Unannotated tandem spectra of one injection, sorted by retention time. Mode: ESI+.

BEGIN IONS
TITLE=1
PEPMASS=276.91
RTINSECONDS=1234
234.95 999
257.97 530
162.94 421
216.94 408
198.95 382
198.93 356
269.15 287
252.94 278
271.26 256
183.93 243
END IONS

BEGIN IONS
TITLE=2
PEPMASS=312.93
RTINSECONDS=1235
276.91 999
294.92 554
312.93 359
297.34 316
295.64 303
268.94 298
222.92 294
169.08 268
274.89 242
290.24 238
END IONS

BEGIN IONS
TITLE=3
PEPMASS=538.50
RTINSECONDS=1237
507.50 999
498.50 810
510.03 515
519.51 484
455.76 469
478.57 439
489.47 439
531.02 439
471.31 431
498.99 431
END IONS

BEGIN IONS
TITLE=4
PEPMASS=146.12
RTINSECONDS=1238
133.98 999
124.98 687
106.96 649
105.95 606
103.95 556
121.97 493
123.96 493
116.46 418
134.97 350
135.98 350
END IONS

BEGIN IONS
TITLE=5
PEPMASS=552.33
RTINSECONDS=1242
527.01 999
509.99 575
462.59 557
160.13 548
483.51 539
450.34 530
533.13 530
166.02 521
364.11 495
529.00 495
END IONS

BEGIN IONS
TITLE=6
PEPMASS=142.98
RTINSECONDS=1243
124.97 999
133.98 935
142.98 641
90.07 568
103.95 568
140.96 550
99.03 532
131.97 513
134.01 513
102.02 477
END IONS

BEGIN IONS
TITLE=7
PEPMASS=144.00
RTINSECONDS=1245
133.98 999
106.97 514
124.97 508
103.95 497
131.96 402
134.98 343
116.97 337
121.84 337
122.48 325
139.98 313
END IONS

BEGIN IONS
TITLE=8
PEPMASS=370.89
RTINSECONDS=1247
354.89 999
320.37 370
346.68 370
355.88 364
329.16 351
265.17 337
212.08 324
290.43 324
325.66 324
326.88 311
END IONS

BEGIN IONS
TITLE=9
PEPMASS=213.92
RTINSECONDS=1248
133.98 999
152.96 906
191.94 786
147.00 759
190.14 703
124.97 694
195.09 611
142.98 564
151.95 564
172.99 564
END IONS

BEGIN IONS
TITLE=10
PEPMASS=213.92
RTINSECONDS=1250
133.98 999
124.98 652
142.99 475
145.96 333
134.98 275
125.98 261
132.96 258
174.97 217
134.00 214
155.93 211
END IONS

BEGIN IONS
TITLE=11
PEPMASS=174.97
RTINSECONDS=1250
174.97 999
156.96 587
157.96 482
124.98 470
58.95 360
144.97 349
125.97 308
170.98 302
101.85 296
150.03 290
END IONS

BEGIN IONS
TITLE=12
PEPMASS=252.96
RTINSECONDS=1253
234.95 999
198.93 352
252.95 268
236.95 224
205.11 196
193.43 155
240.04 148
233.94 135
214.92 133
211.55 130
END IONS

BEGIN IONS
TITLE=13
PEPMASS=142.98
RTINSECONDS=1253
103.96 999
124.97 749
142.98 390
125.48 378
129.00 292
131.57 292
110.85 280
121.97 256
122.02 244
131.96 189
END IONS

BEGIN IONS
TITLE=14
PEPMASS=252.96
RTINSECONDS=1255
234.95 999
216.93 808
198.93 583
252.95 560
232.93 397
235.94 308
230.93 303
203.93 280
220.07 275
199.92 257
END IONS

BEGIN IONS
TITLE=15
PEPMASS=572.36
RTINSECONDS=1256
572.35 999
218.56 595
135.12 503
511.54 496
450.87 450
477.78 412
540.99 381
340.87 359
286.24 343
506.82 336
END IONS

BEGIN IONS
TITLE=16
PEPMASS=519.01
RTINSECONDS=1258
507.50 999
498.49 868
442.49 285
498.97 280
145.10 271
507.54 261
421.33 257
498.55 257
166.06 252
480.50 247
END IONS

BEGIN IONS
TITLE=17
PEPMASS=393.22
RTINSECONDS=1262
393.22 999
375.22 669
294.06 586
355.89 532
299.34 513
360.87 513
344.92 486
354.91 477
272.88 467
292.90 467
END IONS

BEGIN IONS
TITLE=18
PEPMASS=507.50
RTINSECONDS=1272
475.34 999
414.58 967
462.81 951
243.14 793
309.87 777
426.84 777
448.85 745
454.81 729
399.36 698
499.33 698
END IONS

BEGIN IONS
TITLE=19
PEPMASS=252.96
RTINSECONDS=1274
234.95 999
198.93 539
216.94 418
252.95 334
252.98 309
232.92 289
159.29 272
172.96 268
230.65 251
239.92 251
END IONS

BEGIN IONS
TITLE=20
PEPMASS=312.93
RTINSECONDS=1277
276.91 999
294.91 711
312.93 623
201.00 449
184.37 396
199.91 342
293.64 342
261.95 329
193.05 322
271.58 322
END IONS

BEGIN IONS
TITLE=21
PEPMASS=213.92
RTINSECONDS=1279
124.97 999
142.98 904
193.95 723
133.98 698
163.96 560
200.96 560
200.93 542
106.96 534
209.95 500
120.88 491
END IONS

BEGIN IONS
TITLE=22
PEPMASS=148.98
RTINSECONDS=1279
130.01 999
115.97 554
128.05 536
132.01 527
126.97 509
136.94 500
108.96 472
139.55 445
133.98 436
118.98 418
END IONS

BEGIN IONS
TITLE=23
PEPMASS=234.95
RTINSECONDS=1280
234.95 999
216.94 559
165.93 529
211.05 485
232.95 440
198.92 432
183.44 395
45.74 380
168.93 380
60.37 313
END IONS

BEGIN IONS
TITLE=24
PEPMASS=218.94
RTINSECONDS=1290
167.04 999
180.95 318
189.00 313
157.99 294
106.99 269
118.94 269
90.46 260
183.99 260
149.04 255
106.03 250
END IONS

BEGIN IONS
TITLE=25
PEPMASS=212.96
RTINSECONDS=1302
124.98 999
125.99 762
144.98 652
191.95 550
116.97 542
176.95 533
134.99 517
212.93 500
164.96 491
150.96 466
END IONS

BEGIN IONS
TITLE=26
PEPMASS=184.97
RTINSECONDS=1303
133.98 999
124.97 659
115.97 477
163.11 290
148.56 274
184.97 274
137.45 270
139.56 257
149.07 253
88.95 249
END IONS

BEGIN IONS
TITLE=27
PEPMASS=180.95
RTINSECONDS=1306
141.96 999
110.45 484
164.97 476
177.97 430
101.95 369
140.54 353
174.06 353
97.97 338
65.75 330
141.98 330
END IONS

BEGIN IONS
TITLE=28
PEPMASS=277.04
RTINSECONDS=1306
234.95 999
257.96 662
235.95 518
198.96 488
212.92 463
185.90 445
162.93 433
233.12 385
216.94 367
233.15 337
END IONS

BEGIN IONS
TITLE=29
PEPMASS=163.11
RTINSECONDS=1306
133.98 999
128.05 507
119.05 486
139.56 398
148.56 371
137.06 330
88.96 314
115.97 309
104.01 293
118.01 293
END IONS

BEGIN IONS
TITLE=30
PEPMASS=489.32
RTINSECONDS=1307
489.31 999
464.89 591
446.87 584
349.53 408
253.16 380
225.99 374
384.04 360
379.87 347
394.84 347
428.84 347
END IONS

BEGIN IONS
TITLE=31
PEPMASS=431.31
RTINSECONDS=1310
413.31 999
395.30 957
253.20 643
379.87 618
395.30 618
119.08 500
360.36 483
174.10 423
335.47 423
301.08 415
END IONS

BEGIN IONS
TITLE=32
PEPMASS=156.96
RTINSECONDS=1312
124.97 999
133.98 913
142.99 896
107.00 723
124.99 629
144.98 525
145.48 517
134.98 491
143.98 491
107.98 482
END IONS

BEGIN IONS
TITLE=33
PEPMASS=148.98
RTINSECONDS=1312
89.47 999
125.99 652
123.97 643
130.00 599
110.99 530
127.94 495
101.03 487
107.48 469
128.05 469
137.05 452
END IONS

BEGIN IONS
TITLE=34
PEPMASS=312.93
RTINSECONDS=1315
294.92 999
258.90 897
276.91 653
63.64 543
182.94 472
300.91 440
268.62 433
302.39 409
312.87 409
294.09 393
END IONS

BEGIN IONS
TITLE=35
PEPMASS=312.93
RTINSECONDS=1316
294.92 999
312.94 898
272.90 660
276.91 651
299.94 550
137.41 522
208.06 504
227.90 504
273.39 504
247.95 495
END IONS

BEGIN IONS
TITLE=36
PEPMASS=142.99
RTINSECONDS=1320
133.98 999
142.98 940
131.96 644
103.95 506
115.96 414
106.97 355
49.15 342
126.10 342
124.97 322
126.17 302
END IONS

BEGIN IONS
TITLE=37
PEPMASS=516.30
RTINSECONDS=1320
462.27 999
498.29 975
480.28 847
482.27 663
463.26 607
319.25 536
88.42 512
445.12 496
145.10 464
455.52 464
END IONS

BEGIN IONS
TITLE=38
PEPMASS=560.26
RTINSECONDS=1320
560.26 999
557.37 538
446.25 528
199.16 519
492.54 509
524.81 509
557.31 509
539.56 500
80.79 480
320.06 480
END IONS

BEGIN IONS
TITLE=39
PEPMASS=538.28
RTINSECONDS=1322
538.28 999
507.51 912
498.49 819
520.27 420
502.25 415
503.26 393
484.23 382
148.00 377
504.02 349
536.25 344
END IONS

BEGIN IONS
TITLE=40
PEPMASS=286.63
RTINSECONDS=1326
260.92 999
253.79 566
263.08 521
226.13 486
216.88 469
122.02 433
235.13 424
262.63 416
248.57 407
262.96 407
END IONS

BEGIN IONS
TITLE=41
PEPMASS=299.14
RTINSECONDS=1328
268.62 999
263.39 641
286.63 568
280.16 559
269.13 540
228.93 531
287.93 531
269.92 522
139.11 513
157.53 513
END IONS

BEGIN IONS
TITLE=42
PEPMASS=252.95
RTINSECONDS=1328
216.94 999
252.96 886
234.95 697
198.93 545
217.96 356
120.77 302
163.96 302
250.94 297
231.94 292
55.54 286
END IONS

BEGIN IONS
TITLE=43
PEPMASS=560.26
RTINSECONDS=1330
560.27 999
330.47 255
411.80 247
486.27 242
558.23 226
479.12 213
451.47 209
430.82 205
453.81 201
484.31 201
END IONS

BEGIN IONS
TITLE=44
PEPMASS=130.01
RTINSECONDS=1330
88.49 999
94.70 436
130.01 427
98.47 354
130.03 336
46.11 300
116.93 136
102.46 55
END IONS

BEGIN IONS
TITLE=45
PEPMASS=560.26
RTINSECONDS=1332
560.26 999
501.00 549
369.29 465
442.32 442
459.47 435
458.27 420
540.28 420
557.26 412
254.03 397
175.04 351
END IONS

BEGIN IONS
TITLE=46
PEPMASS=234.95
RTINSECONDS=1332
234.95 999
214.93 597
216.94 539
209.96 431
214.47 417
210.94 402
190.46 374
235.07 374
198.93 352
215.09 352
END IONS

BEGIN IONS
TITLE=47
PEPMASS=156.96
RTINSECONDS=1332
133.98 999
106.96 739
126.97 650
124.97 634
154.50 544
105.69 528
128.95 479
142.99 455
116.93 439
152.95 430
END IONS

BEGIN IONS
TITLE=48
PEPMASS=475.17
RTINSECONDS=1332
475.17 999
300.14 740
395.34 490
433.44 482
159.93 473
282.12 473
367.33 473
407.08 473
299.14 464
340.90 464
END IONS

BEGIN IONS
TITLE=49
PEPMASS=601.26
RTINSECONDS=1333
299.14 999
303.14 415
471.28 318
182.85 280
562.04 275
527.78 266
49.36 247
244.11 247
283.88 238
442.43 238
END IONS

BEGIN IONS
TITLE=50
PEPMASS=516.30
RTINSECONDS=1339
480.26 999
481.28 586
498.29 510
438.05 427
484.15 420
412.09 407
480.29 379
462.26 365
516.33 365
119.08 344
END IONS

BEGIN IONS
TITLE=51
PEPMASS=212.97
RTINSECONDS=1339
97.96 999
125.98 976
200.94 643
162.99 527
154.95 480
164.92 480
191.95 480
133.99 472
195.71 472
140.10 465
END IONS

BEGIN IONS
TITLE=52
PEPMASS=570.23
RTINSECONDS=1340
299.15 999
537.75 331
147.11 308
396.65 303
462.05 303
522.83 303
570.22 285
285.08 274
429.23 268
484.79 268
END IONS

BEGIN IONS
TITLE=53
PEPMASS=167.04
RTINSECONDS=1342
133.98 999
147.46 556
137.02 530
144.00 513
133.49 504
115.96 495
131.95 487
143.00 478
164.98 452
90.25 434
END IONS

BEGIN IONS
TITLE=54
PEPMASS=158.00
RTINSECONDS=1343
133.98 999
106.99 593
142.98 491
123.98 344
98.45 333
122.96 327
134.94 322
143.99 322
114.98 316
125.00 316
END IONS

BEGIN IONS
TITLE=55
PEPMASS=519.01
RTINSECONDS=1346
498.49 999
498.52 744
499.01 613
429.96 455
460.80 434
508.00 420
480.49 393
484.84 386
239.18 365
126.02 358
END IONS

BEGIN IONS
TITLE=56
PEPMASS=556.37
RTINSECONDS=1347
556.35 999
213.16 687
538.37 589
428.10 580
280.22 562
135.15 500
494.81 500
482.79 490
456.58 482
171.12 473
END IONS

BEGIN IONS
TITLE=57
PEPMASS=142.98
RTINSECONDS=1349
124.97 999
103.95 718
133.98 689
95.97 443
142.98 436
110.54 373
115.51 352
140.97 352
105.95 324
134.06 324
END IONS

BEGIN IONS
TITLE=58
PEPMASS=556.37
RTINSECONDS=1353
556.36 999
536.23 767
554.24 644
518.23 598
307.25 489
269.19 484
199.14 474
363.31 463
400.34 438
470.52 381
END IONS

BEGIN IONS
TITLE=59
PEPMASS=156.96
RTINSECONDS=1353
133.98 999
124.98 625
142.99 461
134.94 425
97.96 348
107.96 338
106.96 287
115.96 266
116.97 266
134.48 261
END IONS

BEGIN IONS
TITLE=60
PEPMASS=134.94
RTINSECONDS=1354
115.97 999
97.95 610
105.00 590
125.48 590
107.46 559
106.96 520
50.61 510
133.08 450
134.94 360
119.03 350
END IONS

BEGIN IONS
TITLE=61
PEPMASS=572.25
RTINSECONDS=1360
554.25 999
570.25 628
555.25 430
439.23 404
487.58 404
512.55 397
493.04 357
488.16 344
572.22 344
500.22 337
END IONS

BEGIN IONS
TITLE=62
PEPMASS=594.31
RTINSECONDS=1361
554.24 999
555.25 313
572.26 237
518.22 206
537.23 196
556.25 169
536.24 157
550.22 122
523.50 119
507.83 115
END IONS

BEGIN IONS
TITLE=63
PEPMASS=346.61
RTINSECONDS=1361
297.66 999
306.67 465
248.11 430
306.60 423
263.62 416
240.60 409
265.08 409
276.93 403
313.59 403
194.91 396
END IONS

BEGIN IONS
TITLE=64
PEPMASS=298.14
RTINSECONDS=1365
268.63 999
249.93 605
284.62 587
277.14 578
217.95 559
228.92 559
277.63 541
273.01 532
284.12 513
269.13 504
END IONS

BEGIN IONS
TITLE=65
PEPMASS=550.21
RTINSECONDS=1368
519.00 999
466.91 966
526.98 966
527.99 934
528.97 901
49.37 884
269.33 868
453.32 819
410.27 802
462.06 770
END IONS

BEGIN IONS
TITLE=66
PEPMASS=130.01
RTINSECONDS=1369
130.16 999
99.53 980
107.93 962
120.94 721
102.74 703
97.04 296
END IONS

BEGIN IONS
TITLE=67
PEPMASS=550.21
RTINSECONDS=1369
501.11 999
396.83 939
491.55 939
537.53 939
379.83 908
527.97 893
453.62 863
483.28 848
546.73 802
436.89 787
END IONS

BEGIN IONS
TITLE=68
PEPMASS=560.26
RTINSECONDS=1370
560.27 999
558.25 622
458.09 508
557.32 483
476.31 450
467.37 442
468.30 426
451.09 418
215.17 410
149.14 393
END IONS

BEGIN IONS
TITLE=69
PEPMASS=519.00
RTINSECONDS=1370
480.28 999
480.46 473
462.27 429
482.27 375
464.26 341
488.54 317
455.17 302
463.87 302
451.48 297
126.02 268
END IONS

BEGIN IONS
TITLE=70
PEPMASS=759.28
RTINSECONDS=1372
759.27 999
583.26 558
298.13 433
287.16 391
661.23 375
698.34 366
541.78 341
645.30 341
367.25 333
714.73 325
END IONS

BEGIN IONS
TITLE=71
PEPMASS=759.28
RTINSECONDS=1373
759.31 999
759.29 939
583.25 818
297.13 680
298.13 680
104.72 474
604.24 431
487.32 422
496.32 396
702.92 379
END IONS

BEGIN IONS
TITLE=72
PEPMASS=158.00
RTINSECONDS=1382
133.98 999
107.93 366
115.97 344
152.49 344
115.53 328
139.55 322
107.01 316
136.94 316
134.00 311
106.96 305
END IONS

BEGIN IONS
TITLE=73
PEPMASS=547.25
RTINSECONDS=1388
510.23 999
500.21 947
519.74 759
148.00 640
519.24 624
503.24 552
501.73 484
501.23 416
536.23 364
520.25 359
END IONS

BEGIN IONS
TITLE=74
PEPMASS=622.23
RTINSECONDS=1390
622.23 999
576.23 649
574.21 354
554.25 331
510.26 295
562.23 286
452.68 281
595.91 254
539.14 250
573.72 250
END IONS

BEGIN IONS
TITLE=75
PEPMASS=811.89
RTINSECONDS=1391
518.22 999
757.87 772
527.22 739
538.29 730
811.88 714
555.23 579
519.22 571
557.25 537
615.21 520
783.36 512
END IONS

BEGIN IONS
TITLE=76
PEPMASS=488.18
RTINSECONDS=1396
488.17 999
466.48 585
423.79 576
486.20 549
379.57 531
173.99 468
423.62 459
436.64 459
464.65 450
340.67 432
END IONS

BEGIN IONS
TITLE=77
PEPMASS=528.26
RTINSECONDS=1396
480.28 999
509.78 567
510.78 559
471.04 525
499.45 517
510.27 508
492.25 500
462.26 474
223.15 466
467.01 457
END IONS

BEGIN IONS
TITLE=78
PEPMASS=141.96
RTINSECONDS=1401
68.53 999
103.96 966
121.97 704
111.04 590
125.99 540
END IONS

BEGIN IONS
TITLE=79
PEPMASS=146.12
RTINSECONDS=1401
124.98 999
133.98 763
142.98 751
115.97 656
131.96 579
105.95 566
121.97 547
51.51 375
126.47 363
125.48 337
END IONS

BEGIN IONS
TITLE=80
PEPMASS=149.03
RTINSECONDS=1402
139.56 999
123.96 827
133.96 450
130.01 418
137.05 410
88.67 393
127.55 369
131.00 360
101.03 336
146.98 328
END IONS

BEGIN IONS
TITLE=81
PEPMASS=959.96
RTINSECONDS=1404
959.97 999
818.34 397
440.16 357
756.69 291
911.75 284
386.48 278
451.48 278
821.46 271
957.45 271
757.13 265
END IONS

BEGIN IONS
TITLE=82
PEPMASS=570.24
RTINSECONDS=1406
570.24 999
552.22 186
299.14 155
534.22 125
524.24 122
498.07 85
428.83 84
358.27 83
535.27 83
432.18 81
END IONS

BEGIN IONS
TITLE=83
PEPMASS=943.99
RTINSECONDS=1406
943.99 999
807.14 269
873.89 263
755.92 257
578.26 240
905.38 234
902.16 210
944.12 210
870.38 205
944.18 199
END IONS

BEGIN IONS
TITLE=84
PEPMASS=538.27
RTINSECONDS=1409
498.49 999
538.28 574
507.50 435
148.00 412
481.26 402
482.25 398
508.00 389
520.23 365
499.00 338
466.95 319
END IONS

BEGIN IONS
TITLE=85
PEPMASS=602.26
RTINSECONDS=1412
548.22 999
570.24 774
281.23 758
566.24 649
579.23 583
570.89 508
580.22 508
476.05 466
570.46 466
255.87 458
END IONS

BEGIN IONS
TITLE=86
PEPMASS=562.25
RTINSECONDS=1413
560.26 999
526.25 770
554.27 618
526.74 557
516.21 534
403.57 511
547.91 503
455.38 473
205.17 465
508.71 458
END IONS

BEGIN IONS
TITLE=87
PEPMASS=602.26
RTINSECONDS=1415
566.23 999
567.24 883
520.23 596
589.51 465
554.80 457
571.24 441
249.99 434
517.74 434
556.26 434
529.75 418
END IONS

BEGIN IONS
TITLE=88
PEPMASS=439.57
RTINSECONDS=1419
401.09 999
403.55 457
415.14 437
331.42 397
222.57 390
409.61 390
378.14 377
379.09 377
414.95 370
419.11 364
END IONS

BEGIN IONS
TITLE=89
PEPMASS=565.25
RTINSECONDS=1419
562.25 999
470.84 934
526.24 869
352.86 726
467.78 688
517.27 688
525.00 688
555.23 675
449.13 649
506.51 649
END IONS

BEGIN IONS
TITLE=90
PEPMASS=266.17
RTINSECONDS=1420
266.17 999
205.71 510
88.47 408
265.93 408
212.91 374
216.94 367
243.11 360
102.98 333
157.08 333
229.63 333
END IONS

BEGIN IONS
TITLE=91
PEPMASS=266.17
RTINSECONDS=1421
266.17 999
154.98 326
212.15 317
216.94 285
214.62 281
242.02 263
105.26 259
174.90 259
223.46 250
185.95 232
END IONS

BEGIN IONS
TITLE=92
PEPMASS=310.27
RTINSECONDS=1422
310.27 999
276.91 547
294.91 525
299.99 333
278.11 327
230.95 310
232.93 299
260.91 299
268.62 299
270.93 288
END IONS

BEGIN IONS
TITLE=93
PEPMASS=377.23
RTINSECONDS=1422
377.23 999
330.10 358
335.39 347
359.58 347
335.88 329
334.87 312
345.81 306
331.56 294
331.81 294
240.93 283
END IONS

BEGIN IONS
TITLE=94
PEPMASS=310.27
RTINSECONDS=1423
310.28 999
294.91 572
281.96 291
293.64 281
308.41 272
284.58 258
231.85 253
283.90 253
292.92 253
310.15 253
END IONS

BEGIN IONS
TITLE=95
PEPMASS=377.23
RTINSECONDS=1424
377.23 999
338.87 634
296.92 539
288.11 500
297.90 428
226.17 420
329.88 420
183.12 404
338.93 404
368.81 404
END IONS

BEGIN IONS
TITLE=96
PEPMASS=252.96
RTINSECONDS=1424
234.94 999
216.94 598
198.93 471
146.97 452
248.92 382
189.00 369
236.15 363
118.98 344
200.09 344
200.96 337
END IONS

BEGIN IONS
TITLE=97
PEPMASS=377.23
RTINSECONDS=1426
377.23 999
290.90 361
122.96 355
290.87 333
362.65 316
272.75 311
354.08 311
311.19 305
180.03 300
276.95 294
END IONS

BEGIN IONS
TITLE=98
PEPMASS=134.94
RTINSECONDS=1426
106.96 999
124.98 911
134.94 488
124.50 464
106.17 424
116.96 296
134.96 280
71.54 200
105.07 200
124.53 176
END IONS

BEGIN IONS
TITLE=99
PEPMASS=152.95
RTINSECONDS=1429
134.94 999
139.56 910
121.54 518
105.07 508
92.03 500
128.05 500
134.55 490
131.05 482
132.55 464
143.58 446
END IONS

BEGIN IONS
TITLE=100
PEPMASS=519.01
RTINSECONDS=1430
498.49 999
507.49 706
462.27 482
468.83 379
498.28 379
442.48 362
480.47 356
360.84 350
462.23 350
473.38 327
END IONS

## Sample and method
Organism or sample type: Mus musculus
MS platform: maXis
Material: intestine
Study: Autism MIA mouse model 20140808
Repository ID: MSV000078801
